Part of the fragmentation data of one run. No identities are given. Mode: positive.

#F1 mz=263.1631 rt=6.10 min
- large (above 10% of base peak): 263.162,214.216,196.040,242.973,143.948,145.020
- small (below 10%): 230.154,136.935,215.216,207.938,202.105,148.007,228.061,128.066,128.950,240.896,222.134,242.945,261.127,171.996,239.887,145.089

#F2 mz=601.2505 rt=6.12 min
- large (above 10% of base peak): 601.242,385.144,411.160,188.100,422.872
- small (below 10%): 386.154,278.969,413.038,311.943,504.919,412.166,156.075,386.195,213.057,261.136,289.860,327.223,279.162,250.179,293.176,356.183,365.144

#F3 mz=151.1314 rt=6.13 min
- large (above 10% of base peak): 135.104,134.096,136.107,151.131,120.081
- small (below 10%): 132.004,137.109,108.084,117.057,100.934,106.062,105.072,132.088,134.999,130.012,97.063,109.086,135.170,94.063,122.092,105.054,115.048

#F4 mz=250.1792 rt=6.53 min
- large (above 10% of base peak): 250.176,202.139,112.921,133.101,203.182,188.026,211.975,226.947,228.915,103.034,217.147,223.165,233.123
- small (below 10%): 248.134,171.019,206.992,150.009,184.944,121.032,130.928,202.975,134.953

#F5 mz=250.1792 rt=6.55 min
- large (above 10% of base peak): 250.178
- small (below 10%): 138.945,241.978,131.004,131.083,189.122,206.987,136.037,115.968,171.965,186.934,219.986,121.024,248.013,232.947,167.137,209.027,119.085,157.036,132.970,217.091,226.151

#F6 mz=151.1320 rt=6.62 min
- large (above 10% of base peak): 135.104,134.097,120.081,151.131,136.106
- small (below 10%): 149.123,132.001,122.093,104.047,118.964,106.067,96.085,149.021,118.069,120.025,94.063,110.975,119.076,117.070,137.100,110.009,133.082

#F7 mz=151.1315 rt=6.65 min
- large (above 10% of base peak): 135.104,151.131,134.096
- small (below 10%): 120.081,136.106,105.071,128.021,149.118,107.072,124.104,117.068,132.003,133.092,106.068,100.954,135.153,122.015,132.945,121.082,91.054,132.965,137.096

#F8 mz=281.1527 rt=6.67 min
- large (above 10% of base peak): 281.150,230.865,128.021,168.969,191.095
- small (below 10%): 189.985,141.943,264.063,198.957,233.068,198.088,223.084,183.114,279.127,205.076,134.097,171.029,176.986,200.961,237.216,247.990,179.051

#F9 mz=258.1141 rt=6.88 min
- large (above 10% of base peak): 258.112,152.067,137.078,194.115,179.127,216.008,155.060,150.088,207.067,145.102,164.105,199.103,220.976,108.095,115.010,219.906,238.932,138.102,169.068,117.070,198.139,180.126

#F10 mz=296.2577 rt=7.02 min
- large (above 10% of base peak): 296.255,273.982,121.063,192.987,283.049,265.243,152.144,163.150,257.247,214.918,197.062
- small (below 10%): 178.905,294.049,249.232,105.068,140.915,292.230,255.260,265.086,230.028,263.232,276.968

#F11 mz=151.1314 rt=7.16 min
- large (above 10% of base peak): 135.103,134.096,136.107,151.131
- small (below 10%): 120.079,118.062,108.080,96.077,123.102,135.034,135.135,133.009,148.116,121.079,137.102,136.905,147.884,128.021,135.968,91.055,135.928

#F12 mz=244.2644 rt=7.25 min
- large (above 10% of base peak): 244.262,195.086,173.044,162.041,105.976,206.040,101.956
- small (below 10%): 186.086,225.161,235.154,112.016,198.924,112.995,242.238,182.995,234.054,200.972,227.253,205.064,197.006,201.865,186.181

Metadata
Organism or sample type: Veillonella oral taxon 158
Acquired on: maXis
Material: biofilm extract
Title: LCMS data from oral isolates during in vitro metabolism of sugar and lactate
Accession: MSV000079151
